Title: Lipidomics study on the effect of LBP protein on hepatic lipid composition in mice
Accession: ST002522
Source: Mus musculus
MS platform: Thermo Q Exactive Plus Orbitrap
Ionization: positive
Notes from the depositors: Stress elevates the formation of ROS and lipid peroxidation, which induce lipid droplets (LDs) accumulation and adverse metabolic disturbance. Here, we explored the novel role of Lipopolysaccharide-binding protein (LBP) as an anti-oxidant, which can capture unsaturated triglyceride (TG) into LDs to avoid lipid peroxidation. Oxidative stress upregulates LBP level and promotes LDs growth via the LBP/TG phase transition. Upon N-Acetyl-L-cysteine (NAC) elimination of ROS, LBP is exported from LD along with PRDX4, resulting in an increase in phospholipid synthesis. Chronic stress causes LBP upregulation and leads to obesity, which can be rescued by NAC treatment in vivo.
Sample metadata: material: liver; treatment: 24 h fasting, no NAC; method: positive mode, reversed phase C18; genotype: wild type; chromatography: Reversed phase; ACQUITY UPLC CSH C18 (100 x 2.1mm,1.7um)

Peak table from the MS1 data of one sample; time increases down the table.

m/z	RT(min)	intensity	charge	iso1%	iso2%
878.731	15.51	3.2e6	-	-	-
627.534	15.51	3.2e6	-	-	-
1478.006	15.51	3.0e6	1	105	54
901.716	15.51	2.6e6	-	-	-
945.680	15.52	4.3e6	-	-	-
236.196	15.54	1.1e7	2	24	-
1000.830	15.54	8.9e6	1	66	-
236.447	15.54	7.7e6	-	-	-
945.658	15.54	7.4e6	-	-	-
986.804	15.54	5.4e6	-	-	-
985.796	15.54	4.4e6	-	-	-
647.503	15.54	4.2e6	-	-	-
966.703	15.54	3.5e6	-	-	-
965.697	15.54	3.0e6	-	-	-
945.294	15.54	2.5e6	-	-	-
928.745	15.54	2.0e6	-	-	-
301.226	15.56	4.9e6	-	-	-
930.751	15.56	3.7e6	1	41	-
765.576	15.56	1.0e6	-	-	-
899.708	15.58	9.8e6	1	69	-
980.854	15.58	6.2e6	1	38	-
935.781	15.58	5.8e6	1	77	-
224.193	15.58	1.6e6	-	-	-
358.367	15.58	1.5e6	-	-	-
895.241	15.58	1.5e6	-	-	-
956.768	15.60	2.3e6	1	72	-
859.751	15.60	1.5e6	-	-	-
982.783	15.60	1.2e6	-	-	-
1021.803	15.62	4.1e6	-	-	-
863.689	15.62	3.8e6	-	-	-
752.632	15.62	3.5e6	-	-	-
1054.876	15.62	3.3e6	1	70	-
1052.861	15.62	2.6e6	-	-	-
1498.047	15.62	2.3e6	-	-	-
973.726	15.62	2.2e6	-	-	-
625.518	15.62	1.9e6	-	-	-
242.188	15.62	1.8e6	-	-	-
1047.818	15.62	1.0e6	-	-	-
242.692	15.62	9.7e5	-	-	-
890.778	15.64	6.8e6	1	78	-
939.821	15.64	6.4e6	1	32	-
1440.986	15.64	1.6e6	-	-	-
855.724	15.64	1.5e6	-	-	-
1041.866	15.64	1.4e6	-	-	-
889.666	15.64	1.3e6	-	-	-
217.438	15.64	1.1e6	-	-	-
926.814	15.66	5.3e6	1	49	-
916.793	15.66	4.4e6	-	-	-
912.802	15.66	4.0e6	-	-	-
873.693	15.66	3.9e6	1	69	-
802.763	15.66	1.5e6	-	-	-
740.676	15.66	1.3e6	-	-	-
210.677	15.66	1.2e6	-	-	-
1457.019	15.66	7.2e5	-	-	-
768.550	15.66	6.5e5	-	-	-
766.690	15.68	1.0e7	1	48	-
910.785	15.68	6.5e6	1	59	-
804.705	15.68	6.4e6	1	48	-
880.736	15.68	5.7e6	-	-	-
847.678	15.68	1.8e6	-	-	-
967.848	15.68	1.8e6	-	-	-
850.784	15.68	1.7e6	-	-	-
880.820	15.68	1.0e6	-	-	-
634.540	15.69	2.1e6	-	-	-
636.556	15.69	1.0e6	-	-	-
833.734	15.69	9.6e5	-	-	-
876.799	15.71	6.9e6	1	64	-
893.793	15.71	1.7e6	-	-	-
849.768	15.71	1.4e6	-	-	-
951.739	15.73	8.8e6	1	64	-
236.692	15.73	8.2e6	-	-	-
236.943	15.73	5.3e6	-	-	-
236.700	15.73	3.8e6	-	-	-
649.519	15.73	3.3e6	-	-	-
987.813	15.73	2.5e6	-	-	-
236.950	15.73	2.5e6	-	-	-
921.857	15.75	8.5e6	-	-	-
921.662	15.75	8.2e6	-	-	-
230.447	15.75	7.6e6	-	-	-
903.742	15.75	6.6e6	1	48	-
961.795	15.75	6.3e6	1	92	-
623.503	15.75	5.6e6	1	54	-
902.813	15.75	5.1e6	1	54	23
941.697	15.75	5.1e6	1	61	-
301.222	15.75	3.7e6	-	-	-
888.801	15.75	3.4e6	-	-	-
274.273	15.75	2.7e6	-	-	-
313.272	15.75	9.6e5	-	-	-
958.783	15.79	4.4e6	-	-	-
919.807	15.79	1.3e6	-	-	-
1022.815	15.81	6.3e6	1	82	56
1445.018	15.81	5.0e6	1	98	44
1455.011	15.81	4.1e6	-	-	-
1028.862	15.81	4.0e6	-	-	-
827.710	15.81	3.4e6	-	-	-
211.187	15.81	3.0e6	-	-	-
242.693	15.81	2.1e6	-	-	-
211.181	15.82	8.0e6	-	-	-
547.471	15.82	6.7e6	-	-	-
849.692	15.82	6.6e6	1	55	-
211.432	15.82	4.3e6	-	-	-
976.742	15.82	2.4e6	-	-	-
217.936	15.84	1.1e7	-	-	-
871.656	15.84	5.4e6	-	-	-
871.835	15.84	4.2e6	-	-	-
1498.052	15.84	4.1e6	1	61	-
891.681	15.84	3.1e6	-	-	-
217.692	15.86	1.1e7	-	-	-
269.226	15.86	7.6e6	-	-	-
217.942	15.86	6.9e6	-	-	-
853.726	15.86	5.4e6	1	54	-
1723.465	15.86	2.8e6	1	119	-
301.227	15.90	9.5e6	-	-	-
1775.500	15.90	7.9e6	1	102	-
938.803	15.90	6.6e6	1	56	-
1749.483	15.90	5.0e6	1	107	73
917.698	15.90	3.5e6	-	-	-
888.765	15.90	3.0e6	-	-	-
210.133	15.90	2.2e6	-	-	-
230.446	15.95	8.6e6	-	-	-
921.879	15.95	7.8e6	-	-	-
647.503	15.95	4.4e6	-	-	-
1003.849	15.95	2.4e6	-	-	-
904.742	15.95	2.0e6	-	-	-
236.692	15.97	1.1e7	-	-	-
1030.878	15.97	1.0e7	1	69	-
951.740	15.97	1.0e7	1	59	-
925.725	15.97	1.0e7	-	-	-
236.943	15.97	7.9e6	-	-	-
1016.865	15.97	7.5e6	1	85	-
236.700	15.97	7.4e6	-	-	-
947.674	15.97	5.8e6	-	-	-
663.453	15.97	1.7e6	-	-	-
597.487	15.98	6.2e6	1	29	-
806.722	15.98	5.1e6	1	69	-
1455.009	15.98	2.0e6	-	-	-
1002.845	16.00	3.1e6	-	-	-
1497.046	16.00	2.6e6	-	-	-
603.529	16.00	1.9e6	-	-	-
896.281	16.00	1.9e6	-	-	-
1467.001	16.04	2.8e6	-	-	-
968.857	16.06	1.0e7	1	50	-
942.844	16.06	9.4e6	1	54	-
928.829	16.06	9.3e6	1	46	-
1022.817	16.06	2.3e6	-	-	-
902.811	16.06	2.0e6	-	-	-
932.774	16.06	1.9e6	-	-	-
1445.017	16.06	1.6e6	1	88	-
996.800	16.08	1.1e7	1	79	-
1018.878	16.08	1.1e7	1	90	-
953.754	16.08	9.7e6	1	73	-
237.204	16.08	4.2e6	-	-	-
1447.033	16.08	3.3e6	1	86	-
1473.042	16.08	2.9e6	1	90	-
237.196	16.10	7.6e6	2	28	-
237.447	16.10	5.1e6	-	-	-
237.454	16.10	2.6e6	-	-	-
625.518	16.11	4.2e6	1	55	-
931.772	16.11	2.5e6	-	-	-
649.519	16.11	2.5e6	-	-	-
230.951	16.14	8.6e6	-	-	-
905.756	16.14	6.3e6	1	65	-
623.503	16.14	5.5e6	-	-	-
963.810	16.15	5.6e6	1	89	-
1024.830	16.15	3.9e6	1	75	-
960.799	16.17	1.2e7	1	71	39
758.568	16.17	5.2e6	-	-	-
634.540	16.17	2.0e6	-	-	-
904.827	16.19	9.4e6	-	-	-
877.796	16.19	5.3e6	-	-	-
878.812	16.19	4.9e6	-	-	-
851.708	16.20	1.1e7	-	-	-
211.936	16.20	1.0e7	-	-	-
211.691	16.20	8.2e6	-	-	-
1701.487	16.20	7.3e6	1	129	-
211.942	16.20	5.5e6	-	-	-
872.304	16.24	6.1e6	1	62	-
904.740	16.27	9.4e6	-	-	-
899.870	16.27	8.4e6	-	-	-
1779.532	16.27	5.3e6	1	109	60
898.293	16.27	4.4e6	-	-	-
269.226	16.28	7.7e6	-	-	-
899.298	16.28	5.6e6	-	-	-
301.230	16.32	8.8e6	-	-	-
230.944	16.32	7.9e6	-	-	-
1006.877	16.32	7.4e6	-	-	-
927.738	16.32	6.0e6	1	69	-
230.700	16.32	4.9e6	-	-	-
224.189	16.32	4.3e6	-	-	-
782.567	16.32	4.0e6	-	-	-
237.448	16.32	3.0e6	-	-	-
992.863	16.33	6.6e6	1	95	-
237.197	16.33	4.5e6	-	-	-
946.782	16.39	3.9e6	-	-	-
1032.892	16.39	3.2e6	1	76	-
1026.846	16.39	3.1e6	-	-	-
954.761	16.39	1.9e6	-	-	-
844.737	16.39	1.2e6	-	-	-
944.858	16.41	9.6e6	-	-	-
930.842	16.41	6.7e6	1	65	-
